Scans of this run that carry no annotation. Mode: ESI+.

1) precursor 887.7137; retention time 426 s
m/z 184.0730 (11)  786.5942 (100)  787.5981 (17)  788.5980 (7)  887.7072 (8).

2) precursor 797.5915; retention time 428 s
m/z 124.9991 (2)  184.0725 (100)  185.0759 (7)  603.5286 (3)  625.5119 (9)  749.5037 (11)  779.6361 (2)  786.5947 (84)  787.6014 (11).

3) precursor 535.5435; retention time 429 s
m/z 252.2686 (10)  253.2724 (9)  264.2683 (95)  265.2717 (100)  271.2813 (2)  282.2805 (13)  283.2816 (14)  505.5164 (6)  517.5148 (21).

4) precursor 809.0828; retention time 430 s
m/z 146.9824 (13)  184.0728 (84)  603.5349 (21)  604.5312 (12)  625.5100 (82)  626.5178 (58)  749.5034 (100)  750.5078 (86)  786.5939 (16)  787.5983 (10)  788.5997 (7)  809.0787 (26).

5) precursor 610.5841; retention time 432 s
m/z 59.0629 (14)  135.1120 (1)  261.2181 (2)  262.2236 (3)  263.2270 (2)  264.2640 (2)  283.2618 (3)  311.2550 (3)  311.2677 (2)  312.2611 (7)  313.2681 (12)  314.2769 (18)  315.2777 (9)  335.2559 (7)  336.2613 (14)  337.2633 (13)  338.2749 (9)  339.1930 (2)  339.2785 (6)  340.2934 (2)  369.3514 (7)  534.5175 (3)  573.4786 (3)  574.4879 (2)  574.5361 (2)  575.4899 (67)  592.5559 (4)  593.5016 (29)  610.5805 (100).

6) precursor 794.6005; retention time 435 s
m/z 184.0730 (18)  653.5469 (58)  794.5908 (100).

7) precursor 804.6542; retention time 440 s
m/z 184.0735 (13)  389.3029 (2)  580.5336 (5)  663.5690 (4)  746.5997 (100).

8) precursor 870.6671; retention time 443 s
m/z 184.0725 (11)  812.6120 (100)  870.6542 (31).

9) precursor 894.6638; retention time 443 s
m/z 184.0728 (11)  763.6035 (4)  794.6058 (2)  834.5272 (3)  836.6122 (100)  894.6531 (27).

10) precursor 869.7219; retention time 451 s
m/z 184.0723 (17)  786.5916 (3)  811.6624 (100)  869.7106 (15).

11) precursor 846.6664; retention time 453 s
m/z 184.0731 (14)  788.6120 (100).

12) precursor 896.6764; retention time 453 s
m/z 184.0731 (10)  838.6247 (100)  896.6697 (35).

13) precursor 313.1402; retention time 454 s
m/z 57.0730 (4)  65.0408 (5)  85.1038 (8)  91.0569 (56)  102.1305 (4)  149.0235 (100)  151.1460 (2)  205.0871 (28)  257.2437 (6)  296.1885 (5)  313.1379 (10).

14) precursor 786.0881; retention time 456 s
m/z 125.0005 (2)  184.0728 (100)  185.0751 (2).

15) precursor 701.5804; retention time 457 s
m/z 59.0626 (47)  59.0778 (12)  184.0734 (100)  603.5231 (15).

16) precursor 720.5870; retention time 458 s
m/z 184.0725 (16)  579.5311 (51)  605.5364 (1)  720.5794 (100).

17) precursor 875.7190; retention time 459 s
m/z 184.0722 (11)  788.6097 (100)  817.6353 (4)  875.7155 (4).

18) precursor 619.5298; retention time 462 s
m/z 121.0982 (1)  135.1177 (1)  236.2376 (2)  262.2517 (3)  263.2489 (4)  271.2502 (2)  289.2534 (4)  313.2731 (8)  337.2753 (2)  339.2885 (4)  363.2856 (6)  509.4847 (2)  527.4733 (10)  545.4938 (5)  583.5452 (3)  601.5154 (41)  601.5629 (15)  619.5288 (100).

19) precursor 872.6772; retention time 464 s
m/z 184.0727 (11)  814.6262 (100).

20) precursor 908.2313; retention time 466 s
m/z 207.0299 (1)  223.0609 (2)  267.0010 (3)  281.0507 (7)  297.0658 (1)  297.0847 (3)  341.0192 (7)  355.0674 (21)  371.1004 (20)  415.0386 (1)  429.0879 (11)  445.1185 (15)  447.0884 (1)  503.1046 (2)  519.1426 (3)  521.1206 (1)  540.2938 (1)  764.5990 (1)  783.2930 (1)  790.6237 (1)  796.6436 (1)  810.5952 (2)  813.3573 (1)  814.6206 (1)  820.6097 (1)  821.6127 (1)  822.6285 (1)  823.6611 (1)  825.6451 (1)  849.6648 (2)  850.6524 (5)  908.2327 (100).

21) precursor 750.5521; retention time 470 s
m/z 88.1139 (8)  121.1020 (1)  163.0735 (4)  184.0711 (6)  184.0799 (4)  259.2087 (3)  361.2707 (5)  377.1936 (2)  387.2749 (3)  390.2666 (1)  451.3416 (3)  475.2853 (3)  495.2686 (1)  505.3649 (4)  505.3963 (1)  549.4933 (2)  575.4979 (1)  607.5620 (6)  609.5431 (7)  609.5596 (13)  609.5861 (7)  626.5750 (7)  663.4454 (1)  733.4637 (3)  733.5001 (2)  733.6129 (1)  750.5540 (100).

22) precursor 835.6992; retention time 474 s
m/z 652.5975 (53)  776.5895 (100).

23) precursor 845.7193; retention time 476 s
m/z 184.0726 (18)  787.5914 (4)  787.6637 (100)  845.7156 (26).

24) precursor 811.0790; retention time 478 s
m/z 184.0720 (38)  185.0734 (2)  262.2527 (9)  264.2659 (13)  612.6074 (6)  626.5857 (8)  627.5847 (68)  628.5236 (2)  628.5844 (4)  630.6144 (32)  631.6107 (3)  648.6334 (5)  750.5776 (9)  751.5756 (100)  752.5032 (3)  752.5738 (10)  752.6049 (3)  786.5960 (4)  787.6578 (4)  792.6679 (77)  793.6647 (13)  808.5732 (9).

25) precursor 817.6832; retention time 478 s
m/z 184.0730 (13)  185.0762 (5)  186.0779 (4)  187.0812 (1)  759.5668 (11)  759.6346 (1)  761.5809 (1)  799.6770 (2)  809.6427 (1)  810.6529 (1)  813.6697 (1)  813.6940 (1)  815.6964 (1)  817.6903 (100).

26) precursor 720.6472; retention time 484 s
m/z 100.1128 (26)  184.0724 (39)  262.2506 (3)  263.2538 (2)  313.1396 (2)  319.1943 (2)  369.3484 (3)  579.5306 (80)  585.5779 (3)  602.5807 (3)  603.5850 (20)  605.5442 (8)  620.5848 (2)  621.5964 (6)  629.5999 (2)  647.6121 (2)  660.4943 (5)  720.6411 (100).

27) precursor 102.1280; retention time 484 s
m/z 58.0689 (17)  60.0483 (61)  60.0841 (18)  72.0835 (3)  74.0994 (15)  102.1292 (100).

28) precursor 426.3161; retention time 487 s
m/z 88.1144 (1)  100.1149 (1)  102.1317 (3)  118.9253 (1)  162.9445 (7)  222.0179 (1)  241.1580 (3)  262.2517 (8)  264.2676 (4)  336.8703 (2)  387.7794 (1)  404.3283 (1)  417.3114 (27)  426.3181 (100).

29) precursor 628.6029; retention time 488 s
m/z 155.1445 (1)  183.1735 (2)  262.2523 (8)  264.2657 (16)  282.2831 (2)  339.2889 (2)  340.2912 (5)  341.2937 (1)  354.3068 (1)  411.3459 (55)  439.3778 (28)  593.5389 (8)  598.5678 (6)  610.5889 (10)  611.5486 (2)  628.5945 (100).

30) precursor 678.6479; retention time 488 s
m/z 59.0650 (10)  262.2526 (6)  263.2386 (4)  271.2343 (3)  280.2574 (1)  319.2556 (4)  339.2875 (3)  379.2811 (13)  381.3011 (9)  383.3142 (20)  407.3151 (5)  437.3691 (1)  489.3905 (19)  491.4059 (9)  519.4365 (6)  545.4465 (6)  580.5313 (8)  602.5801 (7)  618.1658 (14)  642.6011 (1)  643.6229 (10)  661.5324 (7)  661.5576 (3)  678.6511 (100).

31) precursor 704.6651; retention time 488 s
m/z 59.0635 (8)  124.9932 (1)  184.0733 (26)  185.0748 (4)  317.2010 (1)  370.3529 (2)  610.5804 (1)  628.5909 (4)  628.6108 (1)  646.5936 (2)  686.5701 (3)  704.6611 (100).

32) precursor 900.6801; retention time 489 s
m/z 184.0725 (12)  813.6782 (14)  842.6357 (1)  842.6682 (1)  900.6777 (100).

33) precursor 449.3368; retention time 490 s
m/z 59.0634 (74)  410.3238 (7)  419.3021 (2)  419.3391 (3)  449.3391 (100).

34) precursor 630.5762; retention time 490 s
m/z 100.1150 (3)  183.1724 (2)  184.1757 (2)  264.2705 (1)  266.2792 (2)  369.3522 (1)  383.3141 (2)  384.3064 (1)  385.3267 (3)  411.3480 (5)  412.3472 (13)  413.3501 (18)  439.3682 (1)  439.3917 (2)  440.3831 (8)  441.3832 (12)  612.5903 (1)  612.6168 (2)  628.5236 (1)  630.5698 (100).

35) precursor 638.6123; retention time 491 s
m/z 264.2685 (6)  337.2736 (15)  339.2891 (55)  341.3060 (20)  602.5877 (8)  603.5312 (100)  620.5924 (21)  621.5444 (4).

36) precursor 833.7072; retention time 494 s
m/z 184.0726 (20)  385.2737 (2)  386.2779 (2)  448.3509 (1)  449.3545 (1)  650.5812 (2)  692.5966 (1)  774.5104 (1)  774.5677 (3)  775.6366 (3)  798.6578 (1)  833.7025 (100).

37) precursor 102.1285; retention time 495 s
m/z 58.0691 (17)  60.0483 (59)  60.0849 (18)  72.0833 (4)  74.0988 (14)  84.0837 (1)  102.1291 (100).

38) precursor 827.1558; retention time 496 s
m/z 184.0724 (71)  185.0763 (2)  618.6035 (3)  619.6296 (3)  766.5909 (2)  767.6027 (3)  767.6262 (1)  769.6081 (4)  797.5925 (2)  797.6101 (4)  797.6342 (2)  802.7039 (2)  803.6961 (5)  809.6729 (2)  809.7130 (2)  810.6410 (2)  823.6598 (2)  824.6509 (4)  827.1528 (100).

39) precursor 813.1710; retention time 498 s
m/z 184.0726 (100)  264.2675 (28)  265.2706 (5)  282.2770 (3)  614.6183 (9)  615.6262 (5)  616.6288 (2)  632.6315 (39)  633.6351 (22)  650.6375 (5)  794.6842 (67)  795.6854 (59)  801.6813 (10)  802.6823 (10)  811.0776 (2)  813.1679 (4).

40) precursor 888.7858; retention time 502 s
m/z 184.0723 (20)  705.5764 (7)  787.6154 (3)  787.6680 (3)  789.6071 (2)  801.5867 (2)  801.6789 (100)  815.6846 (3)  828.6779 (3)  829.5599 (5).

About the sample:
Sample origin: Homo sapiens
Method: positive mode
Material: postmortem serum
Clinical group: Sudden Infant Death Syndrome
Project: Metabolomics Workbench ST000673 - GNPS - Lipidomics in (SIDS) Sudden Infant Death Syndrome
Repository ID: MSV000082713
